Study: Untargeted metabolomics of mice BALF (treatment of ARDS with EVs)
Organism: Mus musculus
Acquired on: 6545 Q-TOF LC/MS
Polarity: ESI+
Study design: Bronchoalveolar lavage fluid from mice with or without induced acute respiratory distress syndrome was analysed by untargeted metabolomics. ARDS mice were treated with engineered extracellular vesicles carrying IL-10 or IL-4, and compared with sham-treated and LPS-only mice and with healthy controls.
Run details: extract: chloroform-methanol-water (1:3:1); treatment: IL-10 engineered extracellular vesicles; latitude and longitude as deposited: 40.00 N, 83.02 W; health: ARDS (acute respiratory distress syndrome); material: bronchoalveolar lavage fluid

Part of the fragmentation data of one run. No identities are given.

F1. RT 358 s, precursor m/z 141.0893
71.013=7
76.927=100
76.997=54
78.965=8
78.984=7
79.013=8
95.009=21
109.025=37
118.923=4
121.026=10
122.948=35
124.971=5

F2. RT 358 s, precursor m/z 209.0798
69.994=11
84.960=100
100.950=42
130.962=22
144.913=52
150.947=9
151.073=65
172.935=47
172.957=45
172.991=3
176.964=92
177.017=5
191.051=4
209.082=91

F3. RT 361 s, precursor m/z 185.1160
68.983=14
69.071=18
74.931=16
102.943=18
106.972=12
120.952=57
122.971=65
134.965=9
136.985=100
138.936=15
139.075=10
140.039=12
141.945=17
152.901=8
152.979=43
153.029=6
166.998=67
185.118=25

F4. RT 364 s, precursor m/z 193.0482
82.950=14
84.960=100
101.114=15
102.926=17
102.950=27
104.995=24
128.946=14
128.966=41
131.008=14
132.904=19
132.989=20
142.948=12
160.914=15
160.941=38
160.982=14
172.938=13
174.929=29
180.993=14

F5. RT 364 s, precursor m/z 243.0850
58.961=15
84.960=25
127.053=8
150.969=31
164.968=7
166.893=10
174.953=11
176.952=12
178.884=19
178.929=25
178.970=18
181.069=14
182.962=8
192.938=14
192.995=19
206.926=21
210.942=31
243.086=100

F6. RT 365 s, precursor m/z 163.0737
84.960=45
101.057=1
101.937=2
115.077=1
116.945=1
116.986=18
117.054=1
130.966=100
131.953=3
133.002=1
134.988=1
139.966=3
144.990=1
145.048=3
163.074=13

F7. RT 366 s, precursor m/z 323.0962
164.871=32
169.019=25
188.040=26
201.069=39
225.892=27
229.068=100
233.068=39
243.088=29
247.054=23
254.869=25
265.104=39
272.961=25
277.094=38
286.900=29
289.121=36
291.129=52
305.085=28
305.143=37

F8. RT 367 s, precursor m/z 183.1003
118.920=3
119.081=3
132.981=2
136.931=15
136.984=2
139.058=3
150.989=2
151.035=5
151.926=2
153.057=1
154.979=1
155.909=1
163.929=3
164.932=1
165.052=16
166.934=3
166.960=3
183.100=100

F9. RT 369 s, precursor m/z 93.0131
60.952=9
60.987=5
68.981=3
74.933=12
75.004=23
75.036=1
76.972=2
78.961=3
84.959=2
90.962=2
90.995=3
93.013=100

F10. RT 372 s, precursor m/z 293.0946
84.961=14
89.057=7
114.027=8
115.007=31
137.057=6
159.035=32
196.894=9
199.059=7
203.060=73
223.878=13
236.869=10
238.917=6
242.871=6
242.920=8
242.997=9
247.087=100
261.088=6
275.107=8

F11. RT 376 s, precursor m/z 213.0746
57.068=9
71.084=12
84.959=100
130.987=14
134.945=32
147.020=10
149.004=14
152.982=12
157.000=24
162.938=23
163.019=55
166.926=21
169.097=19
181.082=21
182.939=10
194.933=14
194.974=7
194.993=11

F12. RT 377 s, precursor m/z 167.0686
58.942=26
79.051=9
84.960=85
88.954=39
93.066=11
104.968=14
105.010=17
106.975=20
116.961=16
118.012=9
118.916=9
120.954=100
135.018=12
136.933=14
136.984=18
149.022=11
154.997=11
164.049=10

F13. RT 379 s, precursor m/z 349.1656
59.048=1
84.079=2
116.935=1
170.996=1
187.057=1
189.043=1
208.145=1
217.036=1
230.954=1
289.932=2
305.159=5
306.159=1
313.341=1
317.122=12
331.156=34
332.140=2
332.156=1
349.166=100

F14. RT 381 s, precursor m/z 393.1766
162.908=3
199.067=3
247.082=4
283.939=6
294.951=4
300.744=6
305.159=4
317.863=3
318.854=4
320.817=4
331.157=36
338.942=5
347.120=36
358.087=4
360.999=3
361.148=5
375.163=38
393.173=100

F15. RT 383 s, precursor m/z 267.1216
123.044=12
158.928=33
160.900=19
167.036=11
179.104=68
184.832=8
191.067=13
205.955=7
206.921=21
209.078=54
210.925=14
212.947=16
216.941=9
230.913=6
231.101=10
235.886=6
249.109=34
267.121=100

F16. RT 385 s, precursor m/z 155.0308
72.938=2
95.007=2
120.948=4
122.872=6
122.929=24
122.969=3
123.004=100
124.966=12
127.038=2
131.955=8
135.021=2
136.883=2
136.930=24
137.004=4
137.905=7
141.010=2
152.083=2
155.028=48

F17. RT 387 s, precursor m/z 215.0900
55.936=16
56.963=13
84.960=44
96.927=21
114.916=13
118.921=66
136.933=100
136.983=15
140.917=63
154.987=16
155.104=18
158.923=9
165.982=16
169.937=12
196.993=17
197.083=28
200.890=32
215.088=70

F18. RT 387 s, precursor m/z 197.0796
60.958=30
67.056=29
81.046=17
84.960=36
95.051=26
118.920=23
118.942=16
126.970=26
135.029=17
136.931=40
146.933=80
146.956=45
147.042=34
150.954=51
150.995=21
163.972=23
179.030=26
197.078=100

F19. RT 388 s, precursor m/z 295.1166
88.023=5
136.072=9
137.057=7
145.021=8
162.040=11
181.017=7
189.049=6
198.970=5
200.876=5
207.101=35
212.948=9
224.905=5
233.871=8
234.938=6
244.965=5
248.931=7
259.093=6
295.116=100

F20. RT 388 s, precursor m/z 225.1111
84.960=29
116.936=12
120.907=14
149.916=8
152.887=21
152.909=11
160.939=22
164.899=14
172.936=10
178.952=14
179.030=16
188.911=19
188.931=22
190.926=10
192.900=6
192.938=37
206.954=11
225.111=100

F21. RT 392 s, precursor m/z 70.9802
53.038=6
70.980=100

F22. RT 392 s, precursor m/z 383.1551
52.998=11
98.035=39
111.043=41
112.050=65
142.061=58
155.068=100
171.063=50
200.101=11
217.105=13
230.112=15
235.847=16
245.102=24
265.855=11
275.109=30
304.826=14
347.128=18
349.152=13
365.142=54

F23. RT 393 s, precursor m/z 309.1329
84.960=15
125.022=7
160.008=6
207.101=7
212.871=7
219.911=7
220.886=9
221.116=7
226.883=11
226.911=8
235.866=15
240.931=11
246.898=10
258.954=14
263.109=15
277.188=14
290.978=11
309.133=100

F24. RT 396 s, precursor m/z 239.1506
76.927=49
76.966=3
84.960=70
132.901=51
132.930=3
164.959=32
170.906=100
170.989=11
174.955=61
176.939=60
188.907=55
197.884=40
206.884=16
207.983=7
219.869=21
220.933=47
221.033=22
234.864=13

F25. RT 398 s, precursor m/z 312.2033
87.981=20
128.089=30
160.055=20
172.026=31
175.052=56
181.087=22
216.864=100
239.153=32
243.926=95
257.948=46
258.952=39
261.852=26
261.942=38
262.952=54
264.106=40
276.909=83
279.900=32
284.830=59

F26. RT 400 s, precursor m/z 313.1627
87.044=17
95.046=30
123.042=49
138.064=15
140.042=12
145.017=8
181.084=100
183.064=64
195.097=11
225.107=11
244.931=13
248.925=8
253.915=8
262.929=9
272.072=14
275.859=16
277.912=8
313.163=70

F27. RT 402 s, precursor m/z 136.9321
84.960=6
86.954=12
89.000=1
90.949=26
90.978=1
90.995=1
92.962=2
97.949=1
101.010=1
101.121=1
118.955=8
118.992=15
119.009=17
136.932=100

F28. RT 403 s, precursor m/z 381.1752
68.021=10
112.050=11
155.070=14
156.075=10
167.106=15
185.040=10
201.074=41
245.101=100
283.125=13
286.854=13
289.130=29
302.967=12
333.154=12
336.220=11
349.135=16
349.170=12
354.166=10
363.164=16

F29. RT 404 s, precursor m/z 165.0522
56.942=53
68.982=33
84.956=11
85.962=9
86.955=32
88.968=100
88.999=10
100.933=56
101.013=19
103.016=22
117.031=38
119.015=10
120.954=14
123.940=16
132.903=39
134.998=14
136.908=9
147.014=14

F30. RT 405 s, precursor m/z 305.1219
81.033=11
84.961=10
145.025=9
157.053=13
210.880=7
229.109=10
231.878=10
241.109=9
242.917=18
245.042=16
245.102=32
258.108=7
268.877=14
268.916=18
273.094=11
273.129=38
287.111=61
305.121=100

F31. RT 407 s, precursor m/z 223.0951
68.984=28
70.977=49
84.960=100
85.946=35
116.904=32
128.942=29
147.006=28
152.976=68
155.907=64
158.963=19
164.070=16
172.934=79
186.959=28
190.901=20
190.942=46
204.901=29
204.954=21
223.098=69

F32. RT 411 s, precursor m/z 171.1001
69.070=10
74.931=32
89.962=10
92.941=4
96.939=6
97.101=4
104.955=15
106.981=6
116.932=6
120.953=16
121.005=100
122.969=93
133.897=11
134.943=22
135.018=8
138.965=20
139.017=12
152.980=24

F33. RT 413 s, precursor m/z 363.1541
87.956=24
127.035=14
145.018=30
187.021=13
189.045=48
215.088=22
231.056=77
233.071=55
234.074=21
277.098=83
283.803=12
318.098=11
326.911=11
331.137=100
335.883=12
344.909=17
345.122=15
345.154=13

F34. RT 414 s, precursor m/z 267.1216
190.940=5
206.050=1
217.276=1
228.890=16
228.916=2
234.901=9
234.952=24
235.832=1
235.918=1
248.969=20
249.209=2
251.118=6
267.123=100

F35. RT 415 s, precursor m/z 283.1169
56.964=17
80.023=20
83.011=20
87.044=14
89.059=30
122.067=31
149.059=13
191.069=24
200.926=26
203.059=18
206.889=13
207.059=18
209.079=80
221.874=24
225.077=14
228.965=14
229.078=14
283.119=100

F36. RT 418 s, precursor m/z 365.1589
52.998=3
171.064=11
185.045=4
189.043=15
201.074=18
233.070=12
245.097=6
259.089=8
269.171=4
275.113=5
277.095=11
287.039=4
289.118=5
301.125=7
321.126=8
333.152=18
347.171=31
365.154=100

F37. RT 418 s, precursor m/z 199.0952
57.068=9
66.045=6
67.024=4
84.960=14
88.955=28
120.952=9
124.939=8
135.022=11
136.934=7
138.971=7
150.964=30
154.954=15
162.939=8
166.961=42
166.997=18
180.985=6
181.011=1
199.095=100

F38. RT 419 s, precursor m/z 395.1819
81.071=10
141.999=8
186.089=18
243.084=8
244.973=11
255.120=8
261.724=9
308.913=14
319.140=9
331.148=8
333.153=57
345.155=13
348.828=8
349.174=20
359.889=8
363.159=23
364.166=7
377.169=100

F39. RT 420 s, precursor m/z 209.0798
68.983=47
84.958=37
128.947=31
132.129=12
144.958=24
147.023=29
164.943=33
165.965=32
170.939=44
172.933=43
176.965=100
177.028=90
180.937=22
181.900=86
182.873=34
190.938=24
190.964=18
209.077=36

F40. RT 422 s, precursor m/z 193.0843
84.961=100
102.018=6
102.943=11
105.008=8
105.031=29
109.062=22
112.963=16
114.990=21
115.010=3
119.086=7
128.966=28
131.010=54
145.026=11
145.041=4
161.021=39
168.040=14
172.931=6
193.083=40

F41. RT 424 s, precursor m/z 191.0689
72.081=41
84.960=39
93.017=15
100.992=15
106.954=18
110.970=18
115.030=17
128.941=12
136.926=13
138.964=12
139.054=71
144.991=50
154.975=34
159.015=36
170.912=20
172.934=46
182.074=100
189.040=22

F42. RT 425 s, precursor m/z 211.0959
84.960=80
123.042=100
134.962=32
136.911=21
136.930=42
145.960=37
161.033=28
162.945=49
167.912=32
174.874=26
174.957=27
178.957=55
178.989=22
181.054=28
192.994=19
193.121=39
194.013=46
211.096=34

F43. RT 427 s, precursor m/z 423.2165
87.042=3
224.109=2
312.177=2
319.097=2
333.152=4
340.835=2
347.170=12
358.807=3
359.131=3
370.134=3
372.862=2
377.178=3
387.155=3
391.193=29
392.183=3
393.245=9
405.180=4
423.220=100

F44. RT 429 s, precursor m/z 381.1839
149.023=4
171.063=6
185.080=5
187.065=4
199.098=5
233.066=4
273.094=3
287.106=4
301.126=4
305.131=6
305.157=5
331.138=12
333.153=100
335.170=7
344.892=4
347.169=4
349.175=51
363.163=55

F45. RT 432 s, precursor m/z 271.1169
84.959=100
85.963=31
138.010=10
167.028=30
168.956=22
175.030=16
181.039=19
192.961=7
197.075=24
206.885=28
220.939=12
220.958=18
222.887=9
224.913=9
238.981=7
252.855=54
252.913=11
253.106=18

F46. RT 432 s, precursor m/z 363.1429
112.990=4
137.004=7
145.017=9
175.119=7
189.043=25
207.031=5
233.072=71
263.090=9
264.992=3
277.031=3
277.097=100
279.134=3
285.128=3
295.817=4
317.907=6
331.138=89
344.880=3
354.180=6

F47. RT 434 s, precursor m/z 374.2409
73.027=6
73.063=4
87.045=100
89.061=30
95.049=3
113.060=4
117.087=6
127.074=4
131.072=44
133.084=5
140.067=3
157.083=3
175.098=8
219.124=5
291.881=3
295.844=8
331.412=9
342.996=3

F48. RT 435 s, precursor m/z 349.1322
139.035=8
141.053=10
170.091=14
185.079=11
219.093=14
228.093=16
229.067=24
233.067=24
259.119=13
271.116=16
277.095=17
298.906=10
299.050=10
303.145=100
312.900=16
317.165=25
321.125=64
331.137=17

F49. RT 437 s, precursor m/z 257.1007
84.960=10
98.977=21
99.011=1
125.935=15
144.916=10
160.937=17
163.092=2
174.845=8
178.929=17
192.928=1
193.086=7
204.930=14
206.991=19
210.915=5
224.920=10
224.951=1
238.869=5
257.100=100

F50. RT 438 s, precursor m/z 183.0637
84.960=9
93.071=23
95.088=21
98.980=30
99.045=19
102.988=33
103.015=26
116.929=36
118.921=31
123.080=27
124.960=11
133.025=41
136.932=100
136.978=14
139.938=24
146.954=13
150.907=18
151.036=8

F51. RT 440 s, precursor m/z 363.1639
111.043=2
140.068=3
145.016=3
149.095=2
184.074=5
221.049=2
240.909=4
259.085=5
261.066=4
264.869=2
269.850=2
277.097=14
278.101=3
298.940=3
326.887=3
331.138=100
344.900=2
363.165=99

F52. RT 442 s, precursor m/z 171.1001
56.965=16
61.029=15
74.930=69
90.994=15
92.947=23
104.956=33
105.015=11
111.082=51
116.927=11
120.953=30
121.005=82
122.969=70
134.941=52
138.965=68
140.978=15
152.981=100
153.031=48
162.931=9

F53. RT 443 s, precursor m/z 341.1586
80.024=18
90.056=15
100.989=17
183.060=23
209.081=100
219.105=14
235.129=13
261.117=12
267.120=24
277.865=10
281.099=11
281.837=15
284.869=19
298.000=13
309.126=10
310.147=11
322.853=11
341.157=41

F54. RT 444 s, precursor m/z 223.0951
84.959=57
119.005=13
123.082=16
126.969=10
134.941=13
158.974=15
160.915=12
160.960=8
163.015=10
172.934=100
173.055=17
190.963=14
191.847=7
192.937=7
204.936=15
205.083=9
205.915=17
223.096=20

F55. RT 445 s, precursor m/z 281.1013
87.045=2
181.085=3
216.920=2
216.939=1
219.030=1
230.956=10
235.011=1
244.790=2
244.990=3
248.883=2
248.908=3
248.970=13
248.986=8
262.984=7
263.086=4
264.090=2
264.977=3
281.101=100

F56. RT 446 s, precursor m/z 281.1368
84.960=19
97.088=16
135.041=23
156.960=15
172.923=19
193.119=18
199.928=23
212.947=100
216.942=68
223.053=19
223.094=40
226.964=21
230.961=75
231.962=21
244.971=15
254.872=23
263.088=15
281.133=68

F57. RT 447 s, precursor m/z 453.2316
201.127=3
233.072=3
243.099=3
277.100=3
302.001=3
321.122=13
333.809=6
335.147=3
361.155=4
389.174=4
391.196=6
396.420=4
407.158=11
421.204=23
421.245=4
435.173=4
435.222=6
453.231=100

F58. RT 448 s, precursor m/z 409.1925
98.034=5
111.043=5
112.047=5
139.072=4
170.058=5
170.093=5
186.082=4
189.046=3
199.094=5
227.092=4
233.073=11
317.123=7
345.152=15
361.151=8
365.147=10
377.178=29
391.191=10
409.198=100

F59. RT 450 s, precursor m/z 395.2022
83.008=1
199.092=1
233.073=1
243.121=1
263.110=1
273.133=4
289.124=2
294.994=1
331.174=2
347.173=1
377.180=100
377.286=1
378.181=1

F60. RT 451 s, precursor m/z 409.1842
52.996=2
111.043=2
126.066=2
142.059=5
156.076=5
169.083=4
233.069=5
245.101=2
276.940=3
277.093=2
345.157=13
349.903=6
361.139=2
363.165=2
365.146=6
377.180=17
391.196=4
409.189=100

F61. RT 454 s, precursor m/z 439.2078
95.008=11
157.053=6
198.083=6
215.069=17
243.097=6
255.020=12
260.126=14
287.123=13
303.136=9
319.129=6
337.163=6
363.168=6
377.180=23
386.320=6
393.194=13
407.186=25
421.189=100
422.193=8

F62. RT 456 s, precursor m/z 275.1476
84.959=12
85.088=5
101.062=4
120.994=3
129.979=5
155.001=4
178.904=3
188.938=4
210.837=4
210.904=8
210.999=3
217.106=35
224.913=7
239.210=4
243.087=5
243.121=39
257.202=4
275.146=100

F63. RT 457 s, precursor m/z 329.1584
80.021=20
95.046=27
123.042=15
137.062=18
140.990=25
154.087=19
183.064=34
195.102=24
197.082=100
221.112=16
225.073=25
237.823=16
239.091=15
255.126=34
260.927=18
278.919=15
284.143=19
329.158=73

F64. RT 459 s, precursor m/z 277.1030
115.009=87
137.026=54
155.898=24
161.007=31
173.052=79
189.093=34
194.863=63
198.912=25
199.952=25
208.939=24
218.942=25
226.908=78
228.942=25
229.077=100
231.093=61
244.867=26
244.916=20
277.106=88

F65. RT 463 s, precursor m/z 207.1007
65.083=1
81.884=1
130.902=1
144.937=3
174.994=5
175.011=8
177.110=2
178.956=7
182.895=3
184.162=3
187.030=4
189.902=1
207.100=100

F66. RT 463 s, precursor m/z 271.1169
69.067=25
125.021=61
162.895=39
174.878=23
180.925=28
181.054=45
191.770=11
197.080=100
197.110=8
206.989=84
208.918=67
216.946=20
220.921=56
224.912=48
252.905=56
253.015=23
253.032=5

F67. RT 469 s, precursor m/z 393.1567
111.043=3
155.031=5
174.930=3
199.063=4
229.068=8
301.103=3
317.158=7
324.853=4
324.911=3
347.171=23
356.866=3
358.228=5
361.145=3
361.189=9
365.149=8
375.121=4
391.166=3
393.156=100

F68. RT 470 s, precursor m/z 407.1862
80.948=3
169.047=8
189.043=2
204.038=3
227.092=4
233.067=5
237.077=2
245.112=1
273.103=4
277.099=7
279.712=2
301.121=3
321.124=13
347.174=1
359.148=1
361.152=6
375.163=65
407.190=100

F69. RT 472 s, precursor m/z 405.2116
86.096=2
111.042=2
125.065=5
142.085=2
147.036=1
201.070=1
205.032=2
233.071=13
319.103=3
319.854=2
322.889=4
331.142=1
350.861=3
354.952=3
360.671=7
360.709=1
368.901=3
405.212=100

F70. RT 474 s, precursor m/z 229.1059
111.076=5
125.098=20
151.022=19
152.983=17
164.984=8
165.053=6
173.063=11
173.100=1
178.980=15
181.118=3
193.073=3
196.857=4
196.991=13
210.929=9
229.105=100

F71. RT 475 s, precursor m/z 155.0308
62.983=4
84.960=3
95.007=4
117.971=4
119.016=2
122.931=9
122.968=2
123.004=100
123.058=1
127.032=6
127.074=4
127.112=2
136.928=2
137.009=5
137.097=3
145.972=4
155.031=44

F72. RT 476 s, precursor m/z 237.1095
56.965=13
84.959=33
114.978=26
119.026=14
128.967=36
158.952=15
160.993=52
172.935=16
172.957=13
172.975=13
187.018=24
190.941=32
192.943=14
204.891=13
204.981=100
218.936=24
218.989=13
219.107=20

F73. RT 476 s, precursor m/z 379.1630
141.053=2
155.034=3
161.104=5
203.061=5
214.079=5
233.076=2
289.128=3
310.914=4
310.937=3
314.892=3
320.059=2
324.886=3
331.133=2
333.122=2
335.168=5
347.156=4
361.048=5
361.148=100

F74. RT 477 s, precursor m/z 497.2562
55.053=3
111.042=4
116.069=3
140.080=4
159.112=3
184.061=3
185.058=2
186.072=3
215.062=4
259.096=3
273.125=3
365.151=15
381.267=2
437.240=8
451.186=6
465.233=15
479.241=10
497.258=100
